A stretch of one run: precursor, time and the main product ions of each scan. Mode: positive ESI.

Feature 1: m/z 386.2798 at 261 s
[386.279 <1.00>  301.095 <0.18>  182.095 <0.13>  340.277 <0.13>  357.138 <0.11>  236.100 <0.10>  211.034 <0.10>  247.191 <0.10>  95.057 <0.09>  110.110 <0.09>  192.073 <0.09>  267.082 <0.09>  152.045 <0.09>  181.118 <0.09>  136.086 <0.09>  299.254 <0.09>  341.261 <0.09>  107.082 <0.08>  148.085 <0.08>  149.098 <0.08>  190.804 <0.08>  295.086 <0.08>]

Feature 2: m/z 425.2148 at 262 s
[425.216 <1.00>  242.104 <0.25>  395.238 <0.21>  268.154 <0.21>  349.126 <0.21>  218.114 <0.20>  208.037 <0.19>  267.111 <0.19>  388.210 <0.19>  107.090 <0.19>  238.124 <0.19>  239.142 <0.19>  358.166 <0.19>  233.126 <0.18>  389.239 <0.18>  143.115 <0.17>  295.148 <0.17>  423.235 <0.17>  287.210 <0.16>  333.251 <0.16>  175.096 <0.16>  201.126 <0.16>]

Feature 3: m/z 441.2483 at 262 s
[441.243 <1.00>  171.100 <0.17>  273.188 <0.16>  141.091 <0.16>  361.260 <0.16>  439.237 <0.16>  242.114 <0.14>  259.069 <0.14>  97.028 <0.14>  141.070 <0.14>  346.207 <0.14>  169.046 <0.13>  295.151 <0.13>  427.233 <0.13>  207.144 <0.13>  219.148 <0.13>  305.149 <0.13>  394.189 <0.13>  394.300 <0.13>  439.341 <0.13>  211.159 <0.12>  222.109 <0.12>]

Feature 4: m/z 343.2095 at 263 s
[343.212 <1.00>  327.237 <0.13>  305.683 <0.12>  84.042 <0.11>  141.093 <0.11>  175.096 <0.11>  227.130 <0.11>  262.117 <0.11>  332.401 <0.11>  336.133 <0.11>  227.160 <0.10>  307.194 <0.10>  310.220 <0.10>  324.121 <0.10>  314.149 <0.10>  341.224 <0.10>  105.038 <0.09>  164.076 <0.09>  322.896 <0.09>  226.158 <0.09>  179.071 <0.09>  217.195 <0.09>]

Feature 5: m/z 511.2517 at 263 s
[511.256 <1.00>  509.303 <0.34>  267.120 <0.23>  240.231 <0.19>  297.150 <0.17>  509.265 <0.17>  392.240 <0.16>  509.274 <0.16>  193.147 <0.15>  223.116 <0.15>  407.177 <0.15>  137.099 <0.14>  329.185 <0.14>  415.360 <0.14>  247.151 <0.13>  215.124 <0.12>  279.087 <0.12>  351.173 <0.12>  364.706 <0.12>  89.055 <0.12>  183.103 <0.12>  211.067 <0.12>]

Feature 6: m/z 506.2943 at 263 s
[145.101 <1.00>  169.127 <0.98>  184.071 <0.98>  159.049 <0.84>  98.053 <0.82>  416.708 <0.82>  360.697 <0.80>  349.212 <0.78>  223.093 <0.75>  247.160 <0.71>  233.093 <0.67>  243.098 <0.67>  141.096 <0.65>  206.080 <0.65>  283.148 <0.65>  288.119 <0.65>  125.097 <0.63>  263.221 <0.63>  351.266 <0.63>  189.111 <0.61>  291.166 <0.61>  389.169 <0.61>]

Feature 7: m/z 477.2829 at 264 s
[477.282 <1.00>  227.126 <0.69>  475.224 <0.60>  475.269 <0.60>  287.149 <0.47>  277.121 <0.38>  313.133 <0.36>  457.294 <0.35>  132.994 <0.34>  164.078 <0.31>  233.074 <0.31>  415.291 <0.30>  97.099 <0.29>  141.084 <0.28>  231.127 <0.27>  231.163 <0.27>  297.157 <0.27>  441.222 <0.27>  113.102 <0.27>  138.064 <0.27>  263.169 <0.27>  288.173 <0.27>]

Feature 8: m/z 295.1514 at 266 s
[295.151 <1.00>  107.050 <0.18>  275.089 <0.10>  151.108 <0.09>  139.046 <0.09>  101.059 <0.08>  180.032 <0.08>  283.114 <0.08>  285.121 <0.08>  293.220 <0.08>  202.167 <0.08>  279.137 <0.07>  87.970 <0.07>  137.096 <0.07>  259.130 <0.07>  164.152 <0.07>  189.089 <0.07>  266.136 <0.07>  152.062 <0.06>  279.167 <0.06>  110.068 <0.06>  110.133 <0.06>]

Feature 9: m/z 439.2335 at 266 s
[439.228 <1.00>  437.254 <0.47>  137.131 <0.25>  240.229 <0.24>  437.210 <0.23>  157.093 <0.21>  264.106 <0.20>  191.099 <0.18>  298.146 <0.18>  128.117 <0.18>  181.081 <0.18>  228.133 <0.18>  143.071 <0.17>  223.048 <0.17>  227.123 <0.17>  235.100 <0.17>  301.027 <0.17>  301.055 <0.17>  411.181 <0.17>  194.025 <0.17>  412.179 <0.16>  123.082 <0.16>]

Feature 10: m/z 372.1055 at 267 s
[184.042 <1.00>  155.016 <0.52>  185.045 <0.16>  363.679 <0.12>  277.105 <0.11>  107.083 <0.11>  206.091 <0.10>  209.992 <0.10>  352.693 <0.10>  353.205 <0.10>  156.017 <0.10>  355.088 <0.10>  370.133 <0.10>  189.072 <0.09>  364.222 <0.09>  307.139 <0.09>  315.074 <0.09>  109.101 <0.08>  184.072 <0.08>  269.111 <0.08>  352.117 <0.08>  167.107 <0.08>]

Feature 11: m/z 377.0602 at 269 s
[377.061 <1.00>  375.228 <0.13>  194.023 <0.12>  212.033 <0.11>  357.146 <0.10>  299.133 <0.10>  301.203 <0.10>  175.151 <0.10>  189.097 <0.10>  185.114 <0.09>  175.067 <0.09>  206.022 <0.09>  121.082 <0.09>  161.064 <0.09>  231.147 <0.09>  271.068 <0.09>  296.103 <0.09>  181.126 <0.08>  184.045 <0.08>  285.185 <0.08>  99.043 <0.08>  250.058 <0.08>]

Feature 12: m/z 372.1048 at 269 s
[184.043 <1.00>  155.015 <0.83>  185.046 <0.45>  93.068 <0.25>  129.066 <0.24>  183.986 <0.23>  149.103 <0.22>  161.026 <0.22>  113.065 <0.20>  172.099 <0.19>  173.075 <0.19>  217.095 <0.19>  312.661 <0.19>  245.151 <0.18>  162.127 <0.18>  260.194 <0.18>  295.209 <0.18>  123.113 <0.17>  177.091 <0.17>  184.013 <0.17>  197.111 <0.16>  233.089 <0.16>]

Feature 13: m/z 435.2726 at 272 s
[435.272 <1.00>  415.229 <0.22>  433.261 <0.16>  358.117 <0.13>  301.099 <0.13>  433.228 <0.13>  205.154 <0.12>  417.233 <0.12>  169.090 <0.11>  398.227 <0.11>  99.083 <0.11>  272.180 <0.11>  310.158 <0.11>  417.293 <0.11>  197.044 <0.10>  289.180 <0.10>  399.262 <0.10>  404.709 <0.10>  433.082 <0.10>  91.054 <0.10>  312.234 <0.10>  251.136 <0.10>]

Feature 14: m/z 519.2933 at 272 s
[517.278 <1.00>  517.319 <0.67>  205.049 <0.60>  502.331 <0.60>  142.084 <0.59>  427.273 <0.59>  323.188 <0.57>  331.178 <0.55>  434.213 <0.55>  214.103 <0.53>  215.104 <0.53>  331.091 <0.53>  503.320 <0.53>  507.498 <0.53>  374.228 <0.52>  471.175 <0.52>  135.081 <0.50>  209.132 <0.50>  251.051 <0.50>  335.176 <0.50>  339.195 <0.50>  372.216 <0.50>]

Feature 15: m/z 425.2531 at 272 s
[425.252 <1.00>  269.058 <0.40>  394.695 <0.36>  203.108 <0.35>  206.108 <0.32>  407.253 <0.31>  209.046 <0.30>  334.207 <0.29>  123.038 <0.29>  190.133 <0.29>  344.686 <0.29>  405.177 <0.29>  222.156 <0.28>  308.208 <0.28>  407.184 <0.28>  423.245 <0.27>  273.101 <0.26>  423.192 <0.26>  173.099 <0.25>  177.123 <0.25>  225.105 <0.25>  243.171 <0.25>]

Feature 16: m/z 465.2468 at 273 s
[465.247 <1.00>  249.116 <0.35>  449.258 <0.33>  252.131 <0.32>  463.308 <0.29>  163.135 <0.28>  207.138 <0.28>  463.264 <0.28>  228.132 <0.27>  446.180 <0.27>  102.099 <0.26>  173.159 <0.26>  169.103 <0.25>  323.135 <0.25>  331.178 <0.25>  228.102 <0.24>  135.114 <0.24>  259.059 <0.24>  305.222 <0.24>  321.172 <0.24>  430.239 <0.24>  123.029 <0.23>]

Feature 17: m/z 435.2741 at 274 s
[435.273 <1.00>  227.135 <0.40>  233.150 <0.27>  433.260 <0.24>  125.117 <0.24>  282.146 <0.22>  184.108 <0.21>  415.208 <0.21>  255.182 <0.21>  139.052 <0.20>  205.120 <0.20>  234.026 <0.20>  342.674 <0.20>  399.229 <0.20>  239.129 <0.19>  310.130 <0.19>  363.231 <0.19>  113.097 <0.19>  137.061 <0.19>  149.058 <0.19>  237.117 <0.19>  309.251 <0.19>]

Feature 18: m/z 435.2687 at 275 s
[435.275 <1.00>  433.263 <0.64>  245.130 <0.49>  400.238 <0.41>  145.108 <0.32>  420.244 <0.31>  283.144 <0.30>  383.325 <0.30>  207.076 <0.27>  229.151 <0.27>  387.140 <0.27>  117.067 <0.26>  173.117 <0.26>  363.178 <0.26>  210.107 <0.24>  397.253 <0.24>  233.089 <0.23>  240.234 <0.23>  241.145 <0.23>  312.228 <0.23>  335.179 <0.23>  188.137 <0.22>]

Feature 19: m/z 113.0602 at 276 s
[113.060 <1.00>  85.065 <0.20>]

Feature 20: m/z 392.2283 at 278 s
[113.060 <1.00>  392.230 <0.24>  373.237 <0.08>  380.169 <0.06>  240.235 <0.06>  195.139 <0.05>  384.730 <0.05>  93.060 <0.05>  114.063 <0.05>  293.058 <0.05>  377.271 <0.05>  183.102 <0.05>  196.139 <0.05>  209.078 <0.05>  247.113 <0.05>  339.166 <0.05>  145.060 <0.05>  340.271 <0.05>  167.151 <0.04>  344.269 <0.04>  169.116 <0.04>  184.134 <0.04>]

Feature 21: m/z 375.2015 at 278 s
[113.060 <1.00>  275.109 <0.35>  195.131 <0.30>  275.149 <0.28>  295.220 <0.27>  282.173 <0.26>  236.213 <0.25>  114.059 <0.23>  173.112 <0.23>  183.099 <0.23>  262.110 <0.23>  357.312 <0.23>  149.098 <0.22>  262.178 <0.22>  357.210 <0.22>  145.098 <0.21>  240.113 <0.21>  286.124 <0.21>  373.235 <0.21>  147.079 <0.20>  181.083 <0.20>  211.090 <0.20>]

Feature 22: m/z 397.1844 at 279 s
[397.183 <1.00>  209.117 <0.27>  362.172 <0.23>  167.104 <0.20>  211.142 <0.19>  379.214 <0.18>  230.101 <0.16>  285.121 <0.16>  202.113 <0.16>  280.195 <0.16>  395.237 <0.16>  161.130 <0.15>  97.065 <0.15>  227.128 <0.15>  319.223 <0.15>  363.204 <0.15>  378.126 <0.15>  95.086 <0.14>  159.119 <0.14>  187.005 <0.14>  193.154 <0.14>  240.226 <0.14>]

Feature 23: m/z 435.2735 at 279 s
[435.272 <1.00>  415.240 <0.25>  175.098 <0.24>  335.183 <0.22>  433.250 <0.21>  182.060 <0.20>  228.129 <0.19>  143.076 <0.18>  156.079 <0.18>  211.116 <0.18>  245.136 <0.17>  245.166 <0.16>  223.101 <0.16>  309.111 <0.15>  312.668 <0.15>  177.054 <0.15>  195.136 <0.15>  359.196 <0.15>  302.103 <0.14>  334.204 <0.14>  352.154 <0.14>  363.272 <0.14>]

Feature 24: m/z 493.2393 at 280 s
[493.242 <1.00>  249.113 <0.16>  305.138 <0.13>  491.305 <0.09>  250.116 <0.08>  397.213 <0.07>  303.196 <0.07>  317.209 <0.07>  491.260 <0.07>  189.103 <0.07>  265.078 <0.07>  267.122 <0.06>  437.374 <0.06>  255.159 <0.06>  309.171 <0.06>  491.354 <0.06>  97.103 <0.06>  175.109 <0.06>  241.191 <0.06>  246.144 <0.06>  261.105 <0.05>  139.048 <0.05>]

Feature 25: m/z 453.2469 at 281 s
[453.246 <1.00>  265.140 <0.26>  451.269 <0.18>  267.123 <0.15>  209.121 <0.12>  433.267 <0.12>  258.153 <0.11>  227.122 <0.10>  263.169 <0.10>  125.097 <0.10>  424.677 <0.09>  97.103 <0.09>  101.073 <0.09>  353.175 <0.09>  121.041 <0.09>  184.092 <0.09>  208.051 <0.09>  264.200 <0.09>  201.166 <0.09>  208.132 <0.09>  266.153 <0.09>  407.205 <0.09>]

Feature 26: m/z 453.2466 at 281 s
[453.247 <1.00>  451.297 <0.34>  209.122 <0.25>  321.108 <0.24>  280.136 <0.22>  435.247 <0.22>  245.116 <0.21>  91.056 <0.20>  217.118 <0.20>  300.167 <0.20>  181.105 <0.20>  183.099 <0.18>  267.115 <0.18>  326.163 <0.18>  121.041 <0.18>  157.095 <0.18>  209.103 <0.18>  233.156 <0.18>  293.137 <0.18>  293.167 <0.18>  303.197 <0.18>  352.236 <0.17>]

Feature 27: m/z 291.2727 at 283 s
[291.273 <1.00>  272.260 <0.89>  254.248 <0.85>  272.231 <0.52>  197.130 <0.34>  85.060 <0.33>  210.199 <0.33>  258.143 <0.31>  112.991 <0.28>  133.067 <0.28>  227.162 <0.26>  243.254 <0.26>  263.149 <0.26>  109.099 <0.25>  242.247 <0.25>  226.255 <0.24>  151.147 <0.23>  207.173 <0.23>  209.147 <0.23>  214.115 <0.23>  274.191 <0.22>  223.092 <0.21>]

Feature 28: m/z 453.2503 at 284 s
[453.248 <1.00>  350.113 <0.19>  410.252 <0.18>  451.270 <0.18>  259.213 <0.17>  420.247 <0.17>  189.122 <0.16>  399.664 <0.15>  417.236 <0.15>  255.090 <0.14>  109.102 <0.14>  168.138 <0.14>  121.097 <0.13>  259.171 <0.13>  351.213 <0.13>  99.041 <0.12>  111.048 <0.12>  171.009 <0.12>  376.172 <0.12>  383.079 <0.12>  401.306 <0.12>  137.129 <0.12>]

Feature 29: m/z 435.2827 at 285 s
[435.281 <1.00>  177.091 <0.21>  139.049 <0.19>  111.046 <0.18>  417.267 <0.16>  433.214 <0.16>  433.261 <0.14>  301.248 <0.14>  401.192 <0.14>  408.970 <0.14>  125.097 <0.13>  138.066 <0.13>  135.117 <0.12>  141.091 <0.12>  161.094 <0.12>  167.068 <0.12>  149.061 <0.12>  166.094 <0.12>  259.152 <0.12>  433.371 <0.11>  153.085 <0.11>  265.139 <0.11>]

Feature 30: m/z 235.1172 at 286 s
[169.037 <1.00>  235.119 <0.85>  216.025 <0.28>  135.031 <0.24>  151.023 <0.22>  217.101 <0.22>  169.004 <0.21>  223.077 <0.21>  174.093 <0.20>  153.043 <0.19>  171.009 <0.19>  217.077 <0.19>  151.106 <0.13>  201.050 <0.11>  217.039 <0.10>  226.757 <0.07>]

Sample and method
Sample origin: Homo sapiens
Acquired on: maXis
Preparation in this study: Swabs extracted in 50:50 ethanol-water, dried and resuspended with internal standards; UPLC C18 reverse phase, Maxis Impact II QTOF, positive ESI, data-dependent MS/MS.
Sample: clinical group: healthy; time: Week 8; material: skin swab, chest; method: reverse phase C18, positive ESI, Maxis Impact II
Dataset: Lululemon clothes study
Accession: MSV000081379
